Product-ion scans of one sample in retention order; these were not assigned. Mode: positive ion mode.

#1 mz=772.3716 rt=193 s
<pre>
189.0907[16]
199.0729[16]
211.1417[21]
261.1433[17]
315.9377[15]
358.1975[100]
359.2056[15]
399.1472[19]
415.1786[19]
422.8308[17]
512.2534[21]
525.2545[14]
588.8930[15]
644.0162[15]
652.6456[24]
688.8223[15]
754.3593[25]
772.3704[56]
</pre>

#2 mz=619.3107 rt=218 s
<pre>
129.0665[65]
129.1433[55]
152.0381[58]
183.1090[68]
189.0907[50]
227.1738[100]
243.1379[55]
339.2261[66]
348.1854[70]
388.1984[50]
405.2238[53]
433.2046[75]
446.1264[52]
462.1378[69]
501.2848[50]
518.7465[53]
546.3356[55]
619.3102[79]
</pre>

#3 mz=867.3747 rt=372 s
<pre>
120.9361[5]
161.1313[4]
333.8511[5]
388.9713[5]
416.8488[5]
431.2029[4]
437.1927[10]
449.2103[4]
452.0501[5]
453.1690[100]
454.1722[41]
455.1699[17]
537.1118[5]
544.7491[4]
628.8487[4]
639.0233[5]
680.6887[4]
715.4479[5]
</pre>

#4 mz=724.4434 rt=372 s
<pre>
267.2683[14]
313.1920[8]
315.3275[10]
331.1326[10]
341.1105[11]
349.1904[11]
399.8586[15]
406.0193[8]
410.1471[9]
411.9526[9]
422.7827[9]
437.1968[100]
438.1985[26]
439.2084[10]
442.9549[8]
453.1680[20]
503.0678[11]
551.1393[9]
</pre>

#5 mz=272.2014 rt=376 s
<pre>
66.9546[12]
106.0771[12]
132.0692[13]
154.9313[13]
159.0684[100]
160.0746[32]
168.0790[19]
172.0755[84]
173.0833[34]
175.1496[14]
181.0678[14]
184.0728[40]
185.0812[40]
186.9593[17]
188.9240[13]
196.0777[13]
198.0959[14]
272.2018[93]
</pre>

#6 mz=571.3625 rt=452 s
<pre>
121.0234[14]
149.0229[96]
153.0252[13]
154.9443[13]
167.0356[14]
171.1350[13]
195.0661[13]
205.0840[27]
213.0905[15]
279.1645[25]
291.1927[23]
291.2443[25]
293.1312[15]
293.1682[21]
293.2071[60]
301.1419[100]
373.0790[15]
483.1348[14]
</pre>

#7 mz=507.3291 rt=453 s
<pre>
98.0953[12]
124.0776[12]
128.0703[12]
132.0578[10]
164.0051[10]
186.0879[10]
188.0372[10]
297.1331[11]
301.1404[29]
367.3340[11]
368.3237[10]
381.1966[13]
390.3107[11]
419.2662[11]
450.3688[10]
461.2736[14]
498.4143[10]
507.3264[100]
</pre>

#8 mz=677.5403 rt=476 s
<pre>
184.0726[29]
301.1346[13]
302.1254[11]
304.2624[23]
304.3026[13]
347.0348[11]
350.2664[100]
351.2741[20]
355.2890[13]
369.2490[15]
377.2288[14]
377.2571[13]
379.2506[22]
391.2789[12]
397.1950[13]
403.2473[11]
501.3694[11]
575.0445[11]
</pre>

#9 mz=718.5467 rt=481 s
<pre>
89.0583[16]
97.1034[15]
130.0778[17]
165.1703[16]
184.0757[32]
276.1731[16]
323.2542[15]
348.2548[18]
349.2340[44]
350.2613[79]
363.2821[23]
392.3145[100]
393.2648[21]
393.3171[31]
576.5072[17]
577.5186[49]
578.5182[29]
623.4304[17]
</pre>

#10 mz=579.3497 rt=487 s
<pre>
155.0678[20]
168.8980[17]
197.0280[15]
223.2066[14]
249.1567[15]
266.2548[14]
301.1408[32]
308.2649[27]
316.2310[16]
325.2119[14]
335.2550[21]
347.2126[15]
350.2787[14]
379.0726[14]
393.1842[14]
448.2408[14]
515.1536[14]
579.3530[100]
</pre>

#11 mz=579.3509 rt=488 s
<pre>
163.0010[10]
166.0862[13]
184.0774[12]
209.0617[10]
214.0809[13]
222.0085[13]
279.9319[11]
306.8461[10]
325.2278[11]
338.3984[11]
343.2055[11]
353.1156[12]
353.2127[11]
389.3547[13]
400.3945[10]
439.4134[12]
548.8568[12]
579.3505[100]
</pre>

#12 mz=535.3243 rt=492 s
<pre>
146.8336[10]
198.0087[10]
217.1252[12]
219.1333[10]
245.1009[11]
250.9233[11]
253.1418[10]
257.1328[10]
282.1882[11]
285.1812[11]
317.2005[12]
327.0647[10]
389.2255[10]
396.2491[11]
412.8158[11]
478.4013[12]
489.2981[14]
535.3265[100]
</pre>

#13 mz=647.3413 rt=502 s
<pre>
119.0826[18]
124.9980[14]
133.0853[22]
162.0633[15]
220.1494[17]
265.2146[15]
278.8221[14]
305.2846[14]
311.2595[17]
335.2682[16]
367.1809[21]
371.2301[16]
381.1458[13]
419.2781[16]
451.1407[14]
505.3801[16]
522.9971[15]
647.3378[100]
</pre>

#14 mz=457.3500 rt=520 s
<pre>
82.0331[9]
95.0907[9]
100.0759[9]
123.0743[9]
146.0974[8]
154.0596[11]
167.0766[11]
171.1452[10]
189.1100[9]
221.1564[9]
250.1933[9]
261.1485[9]
265.0239[9]
266.9203[9]
328.2592[9]
454.5038[9]
455.3560[10]
457.3530[100]
</pre>

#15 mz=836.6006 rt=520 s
<pre>
104.1046[10]
184.0743[100]
185.0767[24]
186.0798[11]
210.1496[15]
334.2538[10]
374.2391[10]
374.2852[10]
427.2159[16]
428.3217[10]
477.3800[11]
515.0952[11]
577.5134[11]
617.5151[10]
678.4955[10]
719.5250[21]
833.6960[11]
836.6101[14]
</pre>

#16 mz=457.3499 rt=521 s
<pre>
121.0736[11]
148.0839[14]
149.1355[10]
155.1100[10]
165.1245[12]
169.1203[11]
171.0828[10]
189.1264[10]
198.2185[11]
269.2277[11]
285.0973[9]
315.2810[10]
366.8506[12]
395.2881[10]
397.2784[9]
403.3194[10]
455.5087[12]
457.3520[100]
</pre>

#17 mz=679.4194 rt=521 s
<pre>
135.0810[10]
166.0633[10]
184.0720[48]
269.2212[11]
281.1639[12]
303.2046[12]
321.2393[14]
337.1730[15]
379.2856[12]
381.2044[12]
393.0544[11]
397.2745[11]
473.2977[11]
538.4568[12]
589.0911[11]
662.5243[11]
677.4829[11]
679.4179[100]
</pre>

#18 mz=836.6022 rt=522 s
<pre>
86.0974[15]
184.0756[100]
185.0768[23]
186.0811[17]
210.1352[13]
224.0212[12]
341.0291[13]
367.2733[13]
396.2253[13]
422.2794[12]
577.5146[13]
620.3725[13]
655.4774[13]
679.4114[13]
718.5033[18]
833.5431[15]
834.5919[15]
836.6050[32]
</pre>

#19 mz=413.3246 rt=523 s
<pre>
98.0952[12]
110.1006[15]
125.0004[14]
125.1004[12]
126.0002[13]
147.1251[14]
157.1242[13]
163.1432[13]
187.1497[13]
213.1136[12]
221.1564[13]
258.1569[14]
266.2906[14]
268.1265[12]
319.3068[13]
330.1310[14]
410.4736[21]
413.3241[100]
</pre>

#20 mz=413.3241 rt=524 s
<pre>
95.0836[16]
113.0717[11]
121.1020[12]
125.0715[10]
130.1618[11]
137.0914[11]
147.0841[13]
163.1128[14]
167.1537[14]
175.1444[13]
187.0028[10]
200.1429[12]
201.2553[11]
275.1997[11]
283.1271[10]
284.2789[13]
377.2985[11]
413.3243[100]
</pre>

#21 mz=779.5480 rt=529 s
<pre>
86.0953[12]
125.0024[12]
146.9834[32]
184.0740[100]
185.0787[14]
320.1452[12]
321.2630[14]
407.2832[12]
475.2538[12]
481.3018[13]
482.7232[13]
575.5042[22]
721.4797[24]
722.4835[13]
723.6089[13]
775.5755[14]
777.5807[12]
779.5475[82]
</pre>

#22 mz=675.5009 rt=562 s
<pre>
153.1310[13]
154.0696[12]
169.0687[12]
201.0947[14]
246.1727[12]
282.2818[13]
315.1895[11]
321.2394[21]
325.2161[12]
335.1668[12]
347.2894[22]
348.2434[13]
349.2346[15]
349.2710[17]
355.7917[11]
381.2961[18]
673.3901[11]
675.5033[100]
</pre>

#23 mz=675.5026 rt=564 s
<pre>
90.0668[15]
147.1132[16]
161.1212[15]
178.1180[16]
180.9130[18]
230.1530[16]
247.1312[14]
256.2636[14]
273.2613[14]
294.2043[14]
303.2084[17]
350.2726[18]
365.1322[16]
395.3399[20]
406.3555[14]
437.2775[14]
550.4421[18]
675.5035[100]
</pre>

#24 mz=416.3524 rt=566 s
<pre>
81.0709[16]
93.0701[15]
106.0853[12]
111.0810[13]
116.0524[14]
120.0805[13]
120.9949[12]
176.1085[13]
177.1308[11]
202.1389[13]
230.1467[18]
260.1696[12]
300.3316[16]
347.2127[16]
353.3137[13]
386.9933[13]
414.3052[15]
416.3524[100]
</pre>

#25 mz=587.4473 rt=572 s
<pre>
110.1027[17]
119.0849[17]
128.1490[18]
131.0682[16]
133.0621[27]
145.1043[19]
159.1187[17]
166.0984[17]
177.0907[17]
265.2794[19]
287.3099[17]
293.2159[20]
303.2287[16]
305.2535[16]
359.2937[17]
478.2619[17]
520.1647[18]
587.4515[100]
</pre>

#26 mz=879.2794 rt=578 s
<pre>
116.0513[3]
172.1163[10]
276.9632[3]
284.0025[7]
286.0327[6]
303.9851[3]
305.9806[17]
307.9996[3]
375.1315[3]
410.1099[3]
448.8132[3]
467.3484[3]
471.1059[100]
472.1081[24]
473.1031[71]
474.1050[9]
475.1018[6]
536.5117[3]
</pre>

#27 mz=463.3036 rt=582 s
<pre>
81.0441[28]
122.0753[29]
123.1207[39]
125.0816[27]
128.0726[28]
140.0420[30]
165.1143[27]
184.8941[28]
242.2089[30]
242.2899[29]
251.1942[28]
293.2161[29]
297.1298[27]
418.3267[32]
448.2959[27]
460.3453[30]
461.3571[43]
463.3039[100]
</pre>

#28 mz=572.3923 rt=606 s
<pre>
110.1026[13]
124.0929[11]
128.0837[11]
187.0625[12]
202.1231[22]
203.1234[17]
248.1267[25]
266.1395[28]
267.1409[11]
291.1839[11]
373.2781[11]
400.2457[21]
403.0317[11]
460.2644[26]
461.2686[21]
512.3689[12]
570.4384[14]
572.3915[100]
</pre>

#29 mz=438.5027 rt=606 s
<pre>
69.0346[12]
99.0781[27]
99.1176[12]
107.0867[12]
169.0452[13]
202.0342[12]
208.1860[12]
221.1917[11]
222.1447[11]
257.1580[15]
259.1989[13]
285.2313[12]
319.2142[12]
327.2010[13]
340.3281[13]
347.3338[21]
418.3791[12]
438.5049[100]
</pre>

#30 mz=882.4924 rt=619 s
<pre>
87.8824[14]
177.1123[13]
184.0732[18]
220.8963[16]
235.1613[13]
264.2671[14]
291.2304[15]
305.9802[100]
306.9808[24]
307.0168[14]
307.9838[13]
417.3350[22]
471.1098[15]
488.3387[14]
553.2617[15]
823.5757[18]
880.4809[18]
882.4913[26]
</pre>

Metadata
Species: Pseudomonas aeruginosa
MS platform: maXis
Study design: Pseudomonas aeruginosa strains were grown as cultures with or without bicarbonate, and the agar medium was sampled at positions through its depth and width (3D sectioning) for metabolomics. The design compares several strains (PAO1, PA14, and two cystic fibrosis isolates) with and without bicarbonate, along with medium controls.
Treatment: bicarbonate
Strain: PACF08
Data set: Bicarbonate and Pseudomonas 3D
